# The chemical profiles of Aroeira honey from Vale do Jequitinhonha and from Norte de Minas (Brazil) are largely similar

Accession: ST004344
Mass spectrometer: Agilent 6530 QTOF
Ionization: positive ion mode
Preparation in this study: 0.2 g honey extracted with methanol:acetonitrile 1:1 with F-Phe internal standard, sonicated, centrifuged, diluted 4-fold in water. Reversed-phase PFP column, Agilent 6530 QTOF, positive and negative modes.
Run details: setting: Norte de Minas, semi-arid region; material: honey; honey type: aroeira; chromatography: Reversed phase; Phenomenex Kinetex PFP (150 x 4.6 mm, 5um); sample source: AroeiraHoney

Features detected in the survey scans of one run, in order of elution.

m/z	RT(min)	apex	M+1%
449.074	2.99	1.6e3	-
159.023	2.99	1.3e3	-
122.096	3.00	3.9e3	-
346.111	3.00	2.5e3	-
312.136	3.00	1.6e3	-
119.090	3.00	1.4e3	-
415.009	3.00	1.3e3	-
146.024	3.01	1.4e3	-
109.944	3.01	1.2e3	-
249.006	3.01	1.2e3	-
297.240	3.01	1.2e3	-
302.144	3.02	3.0e3	32
130.992	3.02	2.2e3	-
923.012	3.02	1.7e3	-
200.043	3.02	1.7e3	-
317.085	3.03	5.1e3	-
317.118	3.03	2.2e3	-
337.089	3.03	1.6e3	-
298.115	3.04	4.4e3	23
169.045	3.04	1.6e3	-
254.993	3.04	1.4e3	-
451.033	3.04	1.3e3	-
481.110	3.04	1.3e3	-
252.087	3.05	2.3e3	-
146.088	3.05	1.7e3	-
256.126	3.05	1.7e3	-
136.990	3.05	1.4e3	-
319.157	3.05	1.4e3	-
497.060	3.05	1.3e3	-
180.102	3.05	4.5e3	17
265.024	3.05	3.1e3	-
162.090	3.05	2.3e3	-
112.080	3.05	2.2e3	-
525.129	3.05	2.2e3	-
143.020	3.05	2.1e3	-
414.139	3.05	1.6e3	-
254.056	3.05	1.2e3	-
172.097	3.06	4.9e3	-
224.091	3.06	2.4e3	-
316.994	3.06	1.9e3	-
318.155	3.07	5.3e3	-
377.104	3.07	3.9e3	-
393.100	3.07	2.8e3	-
346.149	3.07	1.5e3	-
394.168	3.07	1.4e3	-
272.968	3.07	1.4e3	-
136.993	3.07	1.3e3	-
309.049	3.07	1.2e3	-
276.146	3.07	1.2e3	-
362.178	3.08	2.6e3	-
199.059	3.08	1.4e3	-
114.055	3.08	1.3e3	-
256.082	3.09	1.6e3	-
128.986	3.09	1.5e3	-
322.148	3.09	1.4e3	-
243.104	3.09	1.3e3	-
324.144	3.10	3.0e3	-
128.106	3.10	1.3e3	-
452.176	3.10	4.7e3	27
130.050	3.10	4.3e3	-
198.077	3.10	3.7e3	-
172.060	3.10	3.5e3	-
119.035	3.10	3.4e3	-
260.149	3.10	3.0e3	-
287.074	3.10	2.1e3	-
130.993	3.10	2.0e3	-
146.081	3.10	1.5e3	-
174.113	3.10	1.3e3	-
415.069	3.10	1.3e3	-
292.103	3.10	1.2e3	-
332.103	3.10	1.2e3	-
474.158	3.11	2.3e3	-
274.092	3.11	1.4e3	-
329.134	3.11	1.3e3	-
217.071	3.12	2.9e3	-
474.161	3.12	2.3e3	-
156.102	3.12	1.7e3	-
144.980	3.12	1.4e3	-
126.969	3.12	1.4e3	-
168.066	3.13	4.2e3	-
161.067	3.13	3.7e3	-
114.091	3.13	2.0e3	-
167.030	3.13	1.5e3	-
303.119	3.14	2.2e3	-
118.920	3.14	1.8e3	-
261.119	3.14	1.7e3	-
300.145	3.14	1.4e3	-
239.016	3.14	1.3e3	-
481.104	3.14	1.3e3	-
427.080	3.14	1.2e3	-
507.118	3.15	1.7e3	-
241.073	3.15	1.4e3	-
102.091	3.15	1.3e3	-
381.094	3.15	1.6e3	-
152.903	3.15	1.2e3	-
395.112	3.16	2.8e3	-
353.301	3.16	1.2e3	-
122.096	3.17	2.6e3	-
122.965	3.17	1.8e3	-
437.197	3.17	1.3e3	-
